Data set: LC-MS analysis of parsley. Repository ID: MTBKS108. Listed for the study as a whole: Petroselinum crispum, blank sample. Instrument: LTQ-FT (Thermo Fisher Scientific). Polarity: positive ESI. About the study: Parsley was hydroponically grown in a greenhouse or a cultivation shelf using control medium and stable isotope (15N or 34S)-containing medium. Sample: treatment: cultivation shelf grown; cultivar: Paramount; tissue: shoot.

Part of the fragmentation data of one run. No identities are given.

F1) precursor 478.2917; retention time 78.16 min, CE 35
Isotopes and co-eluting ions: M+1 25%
small [below 10%] at m/z 460.2140, 461.2859.
large [above 10% of base peak] at m/z 337.3129, 338.3192.

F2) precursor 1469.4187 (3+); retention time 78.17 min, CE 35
large [above 10% of base peak] at m/z 879.1653, 981.1372, 982.8708, 1170.2983, 1352.7139, 1442.0319, 1452.6251, 1453.9700.

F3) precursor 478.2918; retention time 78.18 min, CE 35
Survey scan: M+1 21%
small [below 10%] at m/z 460.2940.
large [above 10% of base peak] at m/z 337.3090.

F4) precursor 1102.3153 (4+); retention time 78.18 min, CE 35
small [below 10%] at m/z 579.4098.
large [above 10% of base peak] at m/z 683.7322, 790.3344, 829.6714, 831.4800, 912.5869, 968.6265, 1010.3738, 1029.4363, 1041.3008, 1073.2792, 1085.1392, 1312.1917, 1369.8953.

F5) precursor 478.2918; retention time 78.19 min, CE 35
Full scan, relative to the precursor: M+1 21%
small [below 10%] at m/z 460.2332.
large [above 10% of base peak] at m/z 337.3341, 338.3185.

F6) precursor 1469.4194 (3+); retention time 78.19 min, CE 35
large [above 10% of base peak] at m/z 1133.6238, 1163.8928, 1192.1696, 1208.1443, 1278.8734, 1363.0369, 1453.1154, 1471.3007.

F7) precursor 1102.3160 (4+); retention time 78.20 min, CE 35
small [below 10%] at m/z 477.4493, 698.5753, 756.6028, 882.4200, 928.7480, 1003.8408.
large [above 10% of base peak] at m/z 427.2380, 531.7607, 708.4781, 843.3348, 900.5326, 949.5436, 951.1785, 989.3229, 1011.4639, 1027.3218, 1028.6862, 1059.3782, 1066.5977, 1067.6492, 1070.0394, 1084.6846, 1085.5364, 1092.0312, 1240.8438, 1388.8512, 1803.6107.

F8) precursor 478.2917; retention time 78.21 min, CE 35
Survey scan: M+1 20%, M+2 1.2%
small [below 10%] at m/z 460.3060.
large [above 10% of base peak] at m/z 337.2676.

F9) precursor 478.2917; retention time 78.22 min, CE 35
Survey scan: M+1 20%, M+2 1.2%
small [below 10%] at m/z 460.2897, 461.3429.
large [above 10% of base peak] at m/z 337.3231, 338.3242.

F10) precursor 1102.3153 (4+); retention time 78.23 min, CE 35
large [above 10% of base peak] at m/z 610.1750, 784.2070, 835.2653, 869.7623, 925.9576, 1018.6091, 1045.5549, 1055.9568, 1073.2836, 1084.6012.

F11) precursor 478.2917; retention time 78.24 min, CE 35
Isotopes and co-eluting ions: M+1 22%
small [below 10%] at m/z 460.3328.
large [above 10% of base peak] at m/z 337.2890.

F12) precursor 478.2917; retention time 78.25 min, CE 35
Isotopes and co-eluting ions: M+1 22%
small [below 10%] at m/z 460.2348, 461.2842.
large [above 10% of base peak] at m/z 337.3415, 338.3123.

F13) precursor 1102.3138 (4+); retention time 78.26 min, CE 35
small [below 10%] at m/z 649.5711, 822.3236, 941.1509.
large [above 10% of base peak] at m/z 409.5580, 490.0189, 537.3414, 615.6405, 680.6510, 729.2157, 772.5915, 793.6121, 871.8022, 955.7300, 968.5100, 993.4229, 1084.0159, 1100.7278, 1212.4327, 1330.9735, 1365.0848, 1540.5193.

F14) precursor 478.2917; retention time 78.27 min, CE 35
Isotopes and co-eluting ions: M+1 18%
small [below 10%] at m/z 460.3600.
large [above 10% of base peak] at m/z 337.2889.

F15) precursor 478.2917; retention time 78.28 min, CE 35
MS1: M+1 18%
small [below 10%] at m/z 460.2947, 461.3497.
large [above 10% of base peak] at m/z 337.3279, 338.3056.

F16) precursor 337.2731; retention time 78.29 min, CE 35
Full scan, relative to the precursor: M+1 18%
small [below 10%] at m/z 97.0308, 110.9942, 124.9645, 139.0592, 145.0473, 153.0027, 159.0698, 166.9764, 203.2202, 207.1445, 249.2021, 279.1221.
large [above 10% of base peak] at m/z 104.9296, 107.0444, 109.0076, 119.0242, 121.0913, 122.9822, 131.0369, 133.1114, 135.0029, 137.0668, 147.1071, 149.1377, 151.0501, 161.1341, 163.2142, 165.1049, 175.1120, 177.1648, 179.1146, 189.1434, 193.0716, 245.2303, 263.2274, 319.2700.

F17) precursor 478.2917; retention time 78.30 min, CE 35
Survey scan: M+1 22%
small [below 10%] at m/z 460.3794.
large [above 10% of base peak] at m/z 337.3071.

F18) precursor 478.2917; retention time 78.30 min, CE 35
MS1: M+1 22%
small [below 10%] at m/z 460.2148, 461.3258.
large [above 10% of base peak] at m/z 337.2837, 338.3185.

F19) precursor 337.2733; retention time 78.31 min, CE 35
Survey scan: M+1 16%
small [below 10%] at m/z 110.9442, 127.1031, 153.0686, 159.1642, 167.0541, 203.2107, 221.2280, 279.0142, 301.2945.
large [above 10% of base peak] at m/z 105.0363, 107.0615, 109.0104, 119.0281, 121.0917, 123.0095, 130.9877, 132.9956, 135.1456, 137.0786, 145.1248, 147.0647, 149.0432, 151.1538, 161.1815, 163.0819, 165.1121, 175.0828, 177.1503, 179.1272, 181.0717, 189.1623, 193.1707, 207.0853, 245.2868, 263.1928, 319.2868.

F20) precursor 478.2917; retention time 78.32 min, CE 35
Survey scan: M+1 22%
small [below 10%] at m/z 460.2230.
large [above 10% of base peak] at m/z 337.3202.

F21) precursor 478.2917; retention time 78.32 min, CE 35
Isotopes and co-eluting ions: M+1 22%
small [below 10%] at m/z 460.2644, 461.2856.
large [above 10% of base peak] at m/z 337.3110, 338.3286.

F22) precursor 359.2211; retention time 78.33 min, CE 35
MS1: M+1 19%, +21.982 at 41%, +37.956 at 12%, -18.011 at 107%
small [below 10%] at m/z 106.1138, 109.0886, 137.1179, 149.1060, 163.1409, 175.1579, 189.1233, 190.1028, 203.1519, 205.1479, 215.1625, 217.2166, 235.1013, 257.1265, 258.2949, 266.1341, 267.1917, 275.1291, 285.3066, 296.3621, 312.2816, 313.2757, 323.2720, 331.2238.
large [above 10% of base peak] at m/z 177.0370, 245.0563, 259.1944, 303.2735, 340.3564, 341.3504.

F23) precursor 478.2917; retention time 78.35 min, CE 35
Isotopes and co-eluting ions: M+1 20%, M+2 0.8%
small [below 10%] at m/z 460.2876.
large [above 10% of base peak] at m/z 337.3049.

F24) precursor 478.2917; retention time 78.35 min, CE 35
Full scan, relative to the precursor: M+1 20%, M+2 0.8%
small [below 10%] at m/z 460.2536, 461.3617.
large [above 10% of base peak] at m/z 337.3097, 338.2909.

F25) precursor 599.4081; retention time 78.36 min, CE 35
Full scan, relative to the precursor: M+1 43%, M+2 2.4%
small [below 10%] at m/z 181.0402, 183.0953, 185.0486, 207.1846, 209.1194, 237.2406, 259.2601, 261.1586, 275.2450, 287.2939, 289.3323, 301.3104, 311.3069, 327.3812, 359.4312, 373.4011, 387.4016, 401.3514, 413.1594, 419.3682, 441.3334, 453.4294, 525.4150, 543.4783, 545.4936, 563.4584, 580.8475.
large [above 10% of base peak] at m/z 203.1944, 221.1587, 247.1284, 299.1725, 365.2264, 391.3770, 427.4160, 507.3500, 581.4866.

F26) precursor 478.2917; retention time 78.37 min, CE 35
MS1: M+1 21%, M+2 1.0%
small [below 10%] at m/z 460.2922.
large [above 10% of base peak] at m/z 337.2973.

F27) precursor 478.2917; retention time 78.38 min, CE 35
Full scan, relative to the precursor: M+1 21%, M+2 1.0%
small [below 10%] at m/z 460.2929.
large [above 10% of base peak] at m/z 337.3076, 338.3029.

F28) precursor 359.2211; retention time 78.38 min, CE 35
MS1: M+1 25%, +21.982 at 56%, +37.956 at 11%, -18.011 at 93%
small [below 10%] at m/z 137.0628, 149.0797, 161.1560, 163.0718, 175.0500, 189.0159, 191.1181, 203.2128, 205.1322, 217.1418, 227.2436, 235.2385, 243.1372, 244.9934, 251.3043, 257.1617, 265.2580, 271.1112, 275.1808, 277.2174, 279.2911, 285.1535, 286.2803, 297.3299, 298.3326, 303.0954, 313.1675, 315.3070, 322.3011, 350.7071.
large [above 10% of base peak] at m/z 177.1415, 259.2712, 323.2534, 340.3861, 341.2738.

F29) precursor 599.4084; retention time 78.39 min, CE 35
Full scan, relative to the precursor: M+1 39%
small [below 10%] at m/z 181.1046, 183.1386, 185.1742, 206.9973, 209.1415, 211.1938, 239.2352, 261.2863, 263.1861, 281.2863, 287.2546, 289.3621, 301.3276, 321.1072, 327.4029, 347.3359, 365.3983, 371.3599, 373.3395, 389.4603, 425.4200, 441.3761, 443.3986, 453.3598, 505.4532, 525.4310, 543.4212, 563.6260.
large [above 10% of base peak] at m/z 203.2353, 221.1494, 247.1959, 299.3527, 391.3478, 427.3351, 507.4379, 581.5072.

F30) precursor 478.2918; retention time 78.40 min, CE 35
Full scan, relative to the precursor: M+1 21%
small [below 10%] at m/z 460.3373.
large [above 10% of base peak] at m/z 337.2742.

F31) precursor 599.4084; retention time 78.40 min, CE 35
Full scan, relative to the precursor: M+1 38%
small [below 10%] at m/z 181.0358, 182.9965, 194.8004, 207.1994, 209.1839, 211.2288, 225.2036, 275.2341, 281.2113, 287.3038, 301.3457, 311.2731, 325.4001, 327.3105, 365.3770, 373.3510, 377.3253, 387.2774, 389.4216, 401.3901, 425.4423, 441.2815, 453.4603, 489.2787, 525.3757, 543.4337, 563.5449.
large [above 10% of base peak] at m/z 203.1878, 221.1208, 247.2335, 299.2887, 391.2646, 419.4134, 427.3193, 507.3969, 581.5667.

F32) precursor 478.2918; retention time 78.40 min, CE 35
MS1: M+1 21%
small [below 10%] at m/z 460.2572.
large [above 10% of base peak] at m/z 337.3357, 338.3311.

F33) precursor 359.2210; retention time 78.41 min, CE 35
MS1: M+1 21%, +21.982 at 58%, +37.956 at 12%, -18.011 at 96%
small [below 10%] at m/z 109.1416, 149.0225, 163.0858, 175.1631, 189.0129, 190.9742, 203.1958, 204.1074, 205.1643, 217.0538, 235.1694, 243.1970, 245.0264, 251.2033, 257.1309, 265.2993, 275.1933, 278.9391, 285.1993, 299.3048, 303.2808, 312.3646, 313.3283, 314.3344.
large [above 10% of base peak] at m/z 177.0971, 259.2513, 340.3690, 341.2516.

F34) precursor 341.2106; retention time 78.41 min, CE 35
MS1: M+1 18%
small [below 10%] at m/z 125.1196, 150.9986, 175.1180, 189.1631, 201.2453, 203.1809, 205.1193, 215.1071, 217.1447, 233.0725, 241.1732, 257.1950, 259.1965, 267.0981, 281.2884, 283.1991.
large [above 10% of base peak] at m/z 149.0414, 177.0810, 191.1712, 243.1406, 285.2151, 323.1736.

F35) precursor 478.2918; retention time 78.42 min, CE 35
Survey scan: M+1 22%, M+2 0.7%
small [below 10%] at m/z 460.3296.
large [above 10% of base peak] at m/z 337.3035.

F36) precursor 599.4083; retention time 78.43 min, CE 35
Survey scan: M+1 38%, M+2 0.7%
small [below 10%] at m/z 181.1960, 183.0603, 185.1883, 195.1384, 207.1985, 209.2376, 211.1163, 225.2608, 235.2956, 249.0738, 263.2635, 281.2858, 287.3110, 301.3229, 327.2116, 329.4067, 355.3592, 365.3796, 373.3571, 441.3828, 443.4077, 453.4670, 479.4207, 489.5411, 525.4738, 543.4578, 563.5870.
large [above 10% of base peak] at m/z 203.1880, 221.1906, 247.2348, 299.3222, 391.3447, 419.4445, 427.4636, 507.4227, 581.4459.

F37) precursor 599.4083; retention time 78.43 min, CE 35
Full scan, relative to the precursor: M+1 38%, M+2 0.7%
small [below 10%] at m/z 181.1389, 183.1367, 185.1511, 207.1544, 209.1750, 211.2432, 222.2540, 235.2500, 247.1587, 263.2549, 287.2325, 311.3347, 327.2205, 365.3434, 373.2954, 389.4056, 392.3220, 401.4698, 413.2824, 419.4448, 420.4042, 428.3646, 441.3877, 453.3149, 508.3619, 525.3854, 543.4128, 563.4637.
large [above 10% of base peak] at m/z 203.0522, 221.0945, 299.2130, 391.3087, 427.4617, 507.3463, 581.4755, 582.4951.

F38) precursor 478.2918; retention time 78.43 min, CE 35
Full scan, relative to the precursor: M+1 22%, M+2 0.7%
small [below 10%] at m/z 460.2865.
large [above 10% of base peak] at m/z 337.3063, 338.3242.

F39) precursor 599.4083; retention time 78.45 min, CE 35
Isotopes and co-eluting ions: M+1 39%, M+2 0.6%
small [below 10%] at m/z 181.0994, 183.1799, 185.1270, 191.2164, 196.9852, 203.0620, 207.0822, 209.2489, 211.1698, 235.0500, 247.2301, 255.2863, 275.2573, 287.2713, 317.3762, 325.2286, 327.2815, 335.3802, 341.2817, 347.4000, 355.3830, 365.3951, 373.2861, 401.4512, 441.3671, 519.3880, 525.3644, 543.4806, 563.5501.
large [above 10% of base peak] at m/z 221.1020, 299.3716, 391.4122, 419.4518, 427.3635, 507.4812, 581.5229.

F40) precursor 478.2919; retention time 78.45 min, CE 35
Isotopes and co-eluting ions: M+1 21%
small [below 10%] at m/z 460.2315.
large [above 10% of base peak] at m/z 337.2977.
